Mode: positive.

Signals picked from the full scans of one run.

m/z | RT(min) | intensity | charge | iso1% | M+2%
1043.932 | 10.32 | 3.7e1 | - | - | -
1370.651 | 10.32 | 3.4e1 | - | - | -
1042.430 | 10.32 | 2.7e1 | 2 | 119 | -
772.229 | 10.32 | 2.4e1 | 1 | 46 | -
285.111 | 10.32 | 2.0e1 | - | - | -
734.239 | 10.32 | 1.9e1 | - | - | -
515.293 | 10.33 | 8.0e1 | 1 | 29 | -
368.131 | 10.33 | 7.7e1 | 1 | 26 | -
367.635 | 10.33 | 6.4e1 | - | - | -
569.204 | 10.33 | 5.1e1 | - | - | -
1376.620 | 10.33 | 4.6e1 | - | - | -
703.779 | 10.33 | 2.8e1 | - | - | -
615.255 | 10.33 | 2.8e1 | - | - | -
358.147 | 10.33 | 1.7e1 | - | - | -
572.200 | 10.33 | 1.5e1 | - | - | -
1382.096 | 10.33 | 1.5e1 | - | - | -
568.204 | 10.33 | 2.4e1 | - | - | -
404.311 | 10.37 | 4.2e1 | - | - | -
110.024 | 10.38 | 3.0e1 | - | - | -
139.989 | 10.38 | 3.0e1 | - | - | -
130.011 | 10.38 | 1.6e1 | - | - | -
130.970 | 10.40 | 3.7e1 | - | - | -
184.983 | 10.40 | 2.4e1 | - | - | -
139.995 | 10.41 | 2.9e1 | - | - | -
111.989 | 10.41 | 1.8e1 | - | - | -
141.965 | 10.42 | 4.7e1 | - | - | -
143.965 | 10.42 | 2.0e1 | - | - | -
1209.796 | 10.46 | 2.1e1 | - | - | -
169.975 | 10.47 | 1.5e1 | - | - | -
115.971 | 10.48 | 1.7e1 | - | - | -
101.074 | 10.48 | 1.4e1 | - | - | -
113.018 | 10.48 | 1.3e1 | - | - | -
540.275 | 10.49 | 2.7e1 | - | - | -
516.282 | 10.49 | 1.8e1 | - | - | -
521.244 | 10.49 | 5.7e1 | - | - | -
492.250 | 10.49 | 3.4e1 | - | - | -
111.988 | 10.50 | 1.8e1 | - | - | -
139.992 | 10.51 | 3.1e1 | - | - | -
100.513 | 10.53 | 2.5e1 | - | - | -
110.020 | 10.55 | 2.0e1 | - | - | -
154.987 | 10.55 | 1.5e1 | - | - | -
627.208 | 10.56 | 3.0e1 | - | - | -
285.112 | 10.56 | 3.0e1 | - | - | -
593.207 | 10.57 | 4.9e1 | - | - | -
731.740 | 10.57 | 3.5e1 | - | - | -
772.238 | 10.57 | 3.3e1 | - | - | -
735.250 | 10.57 | 2.8e1 | - | - | -
633.237 | 10.58 | 6.1e1 | - | - | -
1409.555 | 10.58 | 4.2e1 | - | - | -
1719.747 | 10.58 | 3.4e1 | - | - | -
269.170 | 10.58 | 3.4e1 | - | - | -
668.297 | 10.58 | 3.1e1 | - | - | -
779.239 | 10.58 | 2.8e1 | - | - | -
724.383 | 10.58 | 2.2e1 | - | - | -
1356.617 | 10.58 | 1.5e1 | - | - | -
1032.424 | 10.58 | 1.4e1 | - | - | -
673.261 | 10.59 | 8.1e1 | 1 | 41 | -
715.275 | 10.59 | 7.1e1 | - | - | -
1383.567 | 10.59 | 6.2e1 | - | - | -
839.367 | 10.59 | 4.7e1 | - | - | -
571.205 | 10.59 | 3.6e1 | - | - | -
729.236 | 10.59 | 3.4e1 | - | - | -
286.113 | 10.59 | 2.9e1 | - | - | -
365.629 | 10.59 | 2.1e1 | - | - | -
325.101 | 10.59 | 1.8e1 | - | - | -
366.130 | 10.60 | 8.3e1 | 2 | 32 | -
697.335 | 10.60 | 5.5e1 | - | - | -
839.343 | 10.60 | 3.8e1 | - | - | -
1041.935 | 10.60 | 3.7e1 | - | - | -
1271.532 | 10.60 | 3.5e1 | - | - | -
772.229 | 10.60 | 3.2e1 | - | - | -
1410.508 | 10.60 | 2.5e1 | - | - | -
1720.729 | 10.60 | 2.5e1 | - | - | -
741.227 | 10.60 | 2.5e1 | - | - | -
568.205 | 10.60 | 2.4e1 | - | - | -
1411.557 | 10.60 | 2.1e1 | - | - | -
727.236 | 10.60 | 1.7e1 | - | - | -
765.392 | 10.60 | 1.5e1 | - | - | -
673.255 | 10.60 | 8.3e1 | - | - | -
366.127 | 10.60 | 7.4e1 | 2 | 36 | -
723.372 | 10.60 | 6.7e1 | - | - | -
263.229 | 10.60 | 3.3e1 | - | - | -
229.139 | 10.60 | 2.9e1 | - | - | -
358.138 | 10.60 | 2.5e1 | - | - | -
573.206 | 10.60 | 2.4e1 | - | - | -
109.108 | 10.60 | 1.5e1 | - | - | -
368.125 | 10.61 | 8.0e1 | 2 | 50 | -
728.237 | 10.61 | 4.8e1 | - | - | -
716.295 | 10.61 | 2.9e1 | - | - | -
667.221 | 10.61 | 2.6e1 | - | - | -
577.239 | 10.61 | 2.5e1 | - | - | -
568.198 | 10.61 | 2.2e1 | - | - | -
539.246 | 10.61 | 2.2e1 | - | - | -
163.150 | 10.61 | 1.7e1 | - | - | -
747.372 | 10.61 | 1.6e1 | - | - | -
595.247 | 10.62 | 5.0e1 | - | - | -
675.259 | 10.62 | 1.8e1 | - | - | -
115.969 | 10.65 | 2.1e1 | - | - | -
128.955 | 10.66 | 3.4e1 | - | - | -
304.277 | 10.67 | 2.0e1 | - | - | -
241.881 | 10.67 | 1.9e1 | - | - | -
392.158 | 10.67 | 1.8e1 | - | - | -
130.971 | 10.68 | 3.0e1 | - | - | -
143.958 | 10.68 | 1.7e1 | - | - | -
158.962 | 10.69 | 8.3e1 | - | - | -
139.988 | 10.69 | 2.6e1 | - | - | -
458.249 | 10.70 | 3.0e1 | - | - | -
184.985 | 10.70 | 1.7e1 | - | - | -
520.834 | 10.71 | 2.0e1 | - | - | -
158.965 | 10.72 | 6.9e1 | - | - | -
354.260 | 10.72 | 1.7e1 | - | - | -
452.218 | 10.73 | 5.9e1 | - | - | -
540.276 | 10.74 | 7.1e1 | - | - | -
412.190 | 10.74 | 3.9e1 | - | - | -
287.614 | 10.75 | 3.0e1 | - | - | -
286.616 | 10.76 | 2.5e1 | - | - | -
182.975 | 10.76 | 2.4e1 | - | - | -
1046.459 | 10.77 | 2.0e1 | - | - | -
100.514 | 10.77 | 3.0e1 | - | - | -
522.242 | 10.80 | 2.3e1 | - | - | -
158.962 | 10.82 | 7.5e1 | - | - | -
158.005 | 10.82 | 3.4e1 | - | - | -
113.969 | 10.84 | 5.1e1 | - | - | -
128.956 | 10.86 | 3.4e1 | - | - | -
115.972 | 10.87 | 2.1e1 | - | - | -
130.011 | 10.88 | 1.8e1 | - | - | -
1047.448 | 10.89 | 1.4e1 | - | - | -
156.985 | 10.91 | 1.5e1 | - | - | -
775.374 | 10.93 | 2.2e1 | - | - | -
112.519 | 10.94 | 1.8e1 | - | - | -
145.948 | 10.95 | 1.7e1 | - | - | -
351.134 | 10.96 | 4.5e1 | - | - | -
559.243 | 10.97 | 1.8e1 | - | - | -
149.136 | 10.97 | 1.4e1 | - | - | -
553.391 | 10.98 | 3.4e1 | - | - | -
141.964 | 10.99 | 4.8e1 | - | - | -
331.122 | 10.99 | 4.4e1 | - | - | -
617.222 | 10.99 | 3.4e1 | - | - | -
606.291 | 10.99 | 2.2e1 | - | - | -
348.130 | 10.99 | 3.1e1 | - | - | -
184.984 | 11.00 | 3.0e1 | - | - | -
130.971 | 11.00 | 2.6e1 | - | - | -
259.192 | 11.00 | 2.2e1 | - | - | -
158.003 | 11.03 | 3.1e1 | - | - | -
432.863 | 11.03 | 2.8e1 | - | - | -
182.978 | 11.04 | 2.5e1 | - | - | -
494.300 | 11.04 | 2.4e1 | - | - | -
1016.446 | 11.04 | 1.6e1 | - | - | -
154.987 | 11.05 | 2.1e1 | - | - | -
186.963 | 11.06 | 3.1e1 | - | - | -
241.885 | 11.07 | 1.6e1 | - | - | -
113.019 | 11.07 | 1.6e1 | - | - | -
143.958 | 11.08 | 1.6e1 | - | - | -
115.969 | 11.10 | 1.9e1 | - | - | -
701.316 | 11.10 | 3.0e1 | - | - | -
139.990 | 11.10 | 2.8e1 | - | - | -
111.525 | 11.10 | 2.3e1 | - | - | -
558.134 | 11.11 | 3.7e1 | - | - | -
130.974 | 11.11 | 2.1e1 | - | - | -
307.186 | 11.11 | 1.5e1 | - | - | -
527.208 | 11.12 | 8.1e1 | - | - | -
469.210 | 11.12 | 3.8e1 | - | - | -
559.137 | 11.12 | 2.9e1 | - | - | -
506.219 | 11.13 | 4.1e1 | - | - | -
1009.424 | 11.13 | 2.5e1 | - | - | -
1308.949 | 11.13 | 1.6e1 | - | - | -
1309.281 | 11.14 | 1.7e1 | - | - | -
158.007 | 11.15 | 2.6e1 | - | - | -
100.513 | 11.16 | 3.3e1 | - | - | -
981.957 | 11.16 | 1.7e1 | 2 | 94 | -
283.196 | 11.17 | 8.4e1 | - | - | -
301.208 | 11.18 | 7.5e1 | - | - | -
100.516 | 11.18 | 3.1e1 | - | - | -
494.296 | 11.21 | 3.2e1 | - | - | -
337.261 | 11.21 | 8.3e1 | - | - | -
115.971 | 11.21 | 2.2e1 | - | - | -
775.370 | 11.21 | 1.8e1 | - | - | -
128.955 | 11.22 | 3.4e1 | - | - | -
112.523 | 11.22 | 1.5e1 | - | - | -
182.969 | 11.23 | 2.1e1 | - | - | -
1352.960 | 11.24 | 3.6e1 | - | - | -
523.011 | 11.24 | 1.4e1 | - | - | -
1014.203 | 11.24 | 1.4e1 | - | - | -
452.215 | 11.26 | 7.0e1 | - | - | -
620.230 | 11.26 | 1.5e1 | - | - | -
1015.470 | 11.26 | 1.5e1 | - | - | -
542.287 | 11.26 | 8.1e1 | 1 | 48 | -
158.964 | 11.26 | 6.7e1 | - | - | -
523.309 | 11.26 | 3.8e1 | - | - | -
1014.971 | 11.26 | 3.3e1 | - | - | -
1353.292 | 11.26 | 2.8e1 | - | - | -
154.998 | 11.26 | 1.4e1 | - | - | -
601.220 | 11.27 | 8.0e1 | - | - | -
632.152 | 11.27 | 7.6e1 | - | - | -
596.269 | 11.27 | 5.9e1 | - | - | -
113.967 | 11.27 | 3.7e1 | - | - | -
240.100 | 11.27 | 2.5e1 | - | - | -
596.279 | 11.28 | 6.5e1 | - | - | -
637.162 | 11.28 | 5.0e1 | - | - | -
412.190 | 11.28 | 4.6e1 | - | - | -
1352.608 | 11.28 | 4.1e1 | - | - | -
637.150 | 11.29 | 5.7e1 | - | - | -
1018.458 | 11.29 | 2.4e1 | 2 | 114 | -
1018.713 | 11.29 | 2.3e1 | - | - | -
1358.303 | 11.29 | 1.6e1 | - | - | -
628.152 | 11.29 | 1.5e1 | - | - | -
1019.188 | 11.29 | 1.4e1 | - | - | -
1014.717 | 11.31 | 3.8e1 | 2 | 68 | -
1352.269 | 11.31 | 2.9e1 | - | - | -
130.972 | 11.31 | 2.4e1 | - | - | -
139.989 | 11.31 | 3.7e1 | - | - | -
115.975 | 11.31 | 1.9e1 | - | - | -
1357.609 | 11.31 | 1.8e1 | 1 | 69 | -
287.108 | 11.31 | 1.6e1 | - | - | -
113.017 | 11.31 | 1.5e1 | - | - | -
100.512 | 11.32 | 2.6e1 | - | - | -
617.202 | 11.32 | 1.4e1 | - | - | -
498.285 | 11.33 | 5.5e1 | - | - | -
561.349 | 11.33 | 1.5e1 | - | - | -
515.282 | 11.35 | 2.8e1 | - | - | -
309.199 | 11.35 | 1.7e1 | - | - | -
229.143 | 11.35 | 1.6e1 | - | - | -
529.277 | 11.35 | 1.6e1 | - | - | -
543.244 | 11.36 | 4.0e1 | - | - | -
511.232 | 11.36 | 3.0e1 | - | - | -
703.316 | 11.36 | 2.3e1 | - | - | -
542.242 | 11.36 | 2.2e1 | - | - | -
568.203 | 11.37 | 4.7e1 | - | - | -
263.229 | 11.37 | 4.5e1 | - | - | -
544.236 | 11.37 | 3.3e1 | - | - | -
515.295 | 11.37 | 2.9e1 | - | - | -
571.203 | 11.37 | 2.6e1 | - | - | -
542.736 | 11.37 | 2.0e1 | - | - | -
546.326 | 11.37 | 6.8e1 | - | - | -
337.263 | 11.37 | 6.0e1 | - | - | -
368.140 | 11.37 | 2.4e1 | - | - | -
262.219 | 11.37 | 1.9e1 | - | - | -
143.965 | 11.37 | 1.5e1 | - | - | -
546.332 | 11.38 | 6.0e1 | - | - | -
560.343 | 11.38 | 4.5e1 | - | - | -
1052.519 | 11.38 | 4.1e1 | - | - | -
100.515 | 11.38 | 2.2e1 | - | - | -
499.287 | 11.38 | 2.1e1 | - | - | -
545.219 | 11.38 | 1.5e1 | - | - | -
355.266 | 11.39 | 6.8e1 | - | - | -
337.257 | 11.39 | 5.4e1 | - | - | -
111.523 | 11.39 | 2.0e1 | - | - | -
540.250 | 11.39 | 1.5e1 | - | - | -
241.879 | 11.40 | 1.4e1 | - | - | -
696.361 | 11.41 | 5.9e1 | - | - | -
158.964 | 11.41 | 4.8e1 | - | - | -
115.971 | 11.41 | 2.1e1 | - | - | -
113.020 | 11.41 | 1.6e1 | - | - | -
483.306 | 11.42 | 2.3e1 | - | - | -
115.967 | 11.42 | 1.7e1 | - | - | -
471.217 | 11.43 | 4.3e1 | - | - | -
128.957 | 11.43 | 1.8e1 | - | - | -
559.141 | 11.44 | 7.0e1 | - | - | -
991.424 | 11.44 | 3.1e1 | - | - | -
410.172 | 11.44 | 2.8e1 | - | - | -
184.985 | 11.44 | 2.2e1 | - | - | -
112.522 | 11.44 | 1.4e1 | - | - | -
1063.331 | 11.45 | 3.5e1 | - | - | -
155.002 | 11.45 | 3.0e1 | - | - | -
1066.339 | 11.45 | 2.8e1 | - | - | -
1037.371 | 11.45 | 2.1e1 | - | - | -
211.034 | 11.45 | 2.1e1 | - | - | -
993.442 | 11.45 | 1.9e1 | - | - | -
489.235 | 11.46 | 7.9e1 | - | - | -
558.135 | 11.46 | 6.9e1 | - | - | -
1065.363 | 11.46 | 3.8e1 | - | - | -
275.193 | 11.46 | 3.5e1 | - | - | -
1036.387 | 11.46 | 3.4e1 | - | - | -
443.153 | 11.46 | 1.9e1 | - | - | -
1069.365 | 11.46 | 1.6e1 | - | - | -
140.997 | 11.46 | 1.4e1 | - | - | -
561.145 | 11.47 | 6.5e1 | - | - | -
229.045 | 11.47 | 5.1e1 | - | - | -
1012.426 | 11.47 | 3.3e1 | - | - | -
1004.443 | 11.47 | 3.0e1 | - | - | -
577.176 | 11.47 | 2.2e1 | - | - | -
1013.450 | 11.47 | 2.0e1 | - | - | -
536.183 | 11.47 | 1.4e1 | - | - | -
534.180 | 11.48 | 4.2e1 | - | - | -
507.239 | 11.48 | 8.2e1 | - | - | -
1024.509 | 11.48 | 8.2e1 | 1 | 52 | -
479.512 | 11.49 | 2.1e1 | - | - | -
1079.408 | 11.49 | 1.9e1 | - | - | -
1046.481 | 11.50 | 3.7e1 | - | - | -
1082.411 | 11.50 | 1.4e1 | - | - | -
577.204 | 11.51 | 2.7e1 | - | - | -
1050.440 | 11.51 | 1.8e1 | - | - | -
1061.564 | 11.52 | 6.4e1 | - | - | -
473.133 | 11.52 | 1.7e1 | - | - | -
104.112 | 11.52 | 1.6e1 | - | - | -
642.201 | 11.52 | 1.4e1 | - | - | -
1062.554 | 11.53 | 4.6e1 | - | - | -
547.756 | 11.53 | 3.4e1 | - | - | -
633.156 | 11.53 | 7.0e1 | - | - | -
549.255 | 11.53 | 4.8e1 | - | - | -
287.117 | 11.53 | 3.1e1 | - | - | -
1092.470 | 11.53 | 2.7e1 | - | - | -
806.888 | 11.53 | 2.5e1 | - | - | -
413.203 | 11.53 | 2.3e1 | - | - | -
278.613 | 11.53 | 2.1e1 | - | - | -
158.005 | 11.53 | 1.6e1 | - | - | -
548.265 | 11.54 | 8.2e1 | 1 | 58 | -
561.234 | 11.54 | 7.1e1 | - | - | -
287.618 | 11.54 | 6.2e1 | 2 | 39 | -
619.219 | 11.54 | 4.4e1 | - | - | -
453.222 | 11.54 | 4.1e1 | - | - | -
240.096 | 11.54 | 3.0e1 | - | - | -
335.147 | 11.54 | 2.1e1 | - | - | -
184.077 | 11.54 | 1.5e1 | - | - | -
637.154 | 11.55 | 6.7e1 | 1 | 21 | -
547.767 | 11.55 | 3.7e1 | - | - | -
602.221 | 11.55 | 2.2e1 | - | - | -
1136.498 | 11.55 | 1.4e1 | - | - | -
596.270 | 11.56 | 5.1e1 | - | - | -
562.252 | 11.56 | 3.9e1 | - | - | -
575.230 | 11.56 | 3.0e1 | - | - | -
632.153 | 11.57 | 5.8e1 | - | - | -
636.171 | 11.57 | 4.2e1 | - | - | -
1152.432 | 11.57 | 3.7e1 | - | - | -
805.384 | 11.57 | 3.5e1 | - | - | -
1088.473 | 11.57 | 3.2e1 | - | - | -
634.164 | 11.57 | 3.0e1 | - | - | -
1081.424 | 11.57 | 1.3e1 | - | - | -
1149.417 | 11.58 | 6.5e1 | 1 | 64 | -
601.221 | 11.58 | 6.4e1 | - | - | -
336.254 | 11.58 | 4.6e1 | - | - | -
263.228 | 11.58 | 3.1e1 | - | - | -
572.210 | 11.58 | 2.9e1 | - | - | -
803.890 | 11.58 | 2.7e1 | - | - | -
243.204 | 11.59 | 8.1e1 | - | - | -
1147.425 | 11.59 | 5.5e1 | - | - | -
1148.404 | 11.59 | 3.3e1 | - | - | -
498.285 | 11.59 | 8.1e1 | - | - | -
141.970 | 11.59 | 3.3e1 | - | - | -
617.203 | 11.59 | 3.2e1 | - | - | -
573.199 | 11.59 | 2.8e1 | - | - | -
1119.460 | 11.59 | 1.4e1 | - | - | -
561.350 | 11.60 | 7.2e1 | - | - | -
1082.457 | 11.60 | 6.6e1 | - | - | -
309.198 | 11.60 | 4.8e1 | - | - | -
1058.016 | 11.60 | 4.6e1 | 1 | 58 | -
541.263 | 11.60 | 2.4e1 | - | - | -
313.014 | 11.60 | 2.0e1 | - | - | -
405.247 | 11.61 | 5.4e1 | - | - | -
553.241 | 11.61 | 5.3e1 | - | - | -
1046.570 | 11.61 | 4.9e1 | 1 | 60 | -
286.112 | 11.61 | 4.9e1 | - | - | -
407.170 | 11.61 | 4.0e1 | - | - | -
279.226 | 11.61 | 3.7e1 | - | - | -
554.252 | 11.61 | 3.1e1 | - | - | -
115.968 | 11.61 | 2.3e1 | - | - | -
229.142 | 11.61 | 2.2e1 | - | - | -
477.140 | 11.61 | 1.7e1 | - | - | -
1083.465 | 11.62 | 7.7e1 | 1 | 55 | 62
471.199 | 11.62 | 7.2e1 | 1 | 25 | -
309.019 | 11.62 | 3.5e1 | - | - | -
100.513 | 11.62 | 2.4e1 | - | - | -
277.122 | 11.62 | 1.4e1 | - | - | -
571.204 | 11.63 | 7.1e1 | - | - | -
799.872 | 11.63 | 6.2e1 | - | - | -
279.219 | 11.63 | 4.9e1 | - | - | -
158.966 | 11.63 | 4.8e1 | - | - | -
610.204 | 11.63 | 4.8e1 | - | - | -
406.166 | 11.63 | 3.6e1 | - | - | -
269.171 | 11.63 | 2.7e1 | - | - | -
229.137 | 11.63 | 2.7e1 | - | - | -
499.288 | 11.63 | 2.0e1 | - | - | -
311.017 | 11.64 | 4.3e1 | - | - | -
548.315 | 11.64 | 2.1e1 | - | - | -
530.220 | 11.64 | 2.0e1 | - | - | -
569.700 | 11.64 | 1.5e1 | - | - | -
529.254 | 11.65 | 1.6e1 | - | - | -
620.237 | 11.65 | 1.4e1 | - | - | -
677.332 | 11.66 | 2.1e1 | - | - | -
249.184 | 11.66 | 1.4e1 | - | - | -
158.963 | 11.67 | 5.6e1 | - | - | -
653.180 | 11.67 | 1.6e1 | - | - | -
619.243 | 11.68 | 4.2e1 | - | - | -
184.986 | 11.69 | 3.2e1 | - | - | -
138.980 | 11.70 | 1.4e1 | - | - | -
130.972 | 11.73 | 1.9e1 | - | - | -
130.015 | 11.73 | 1.4e1 | - | - | -
280.223 | 11.75 | 5.0e1 | - | - | -
111.525 | 11.75 | 3.0e1 | - | - | -
1103.711 | 11.76 | 2.3e1 | - | - | -
306.268 | 11.76 | 2.1e1 | - | - | -
182.967 | 11.77 | 3.6e1 | - | - | -
128.954 | 11.77 | 2.3e1 | - | - | -
141.963 | 11.78 | 3.8e1 | - | - | -
112.521 | 11.78 | 1.7e1 | - | - | -
478.262 | 11.79 | 3.1e1 | - | - | -
143.964 | 11.79 | 2.5e1 | - | - | -
128.957 | 11.79 | 2.2e1 | - | - | -
494.294 | 11.80 | 3.5e1 | - | - | -
1114.472 | 11.80 | 1.7e1 | 2 | 118 | -
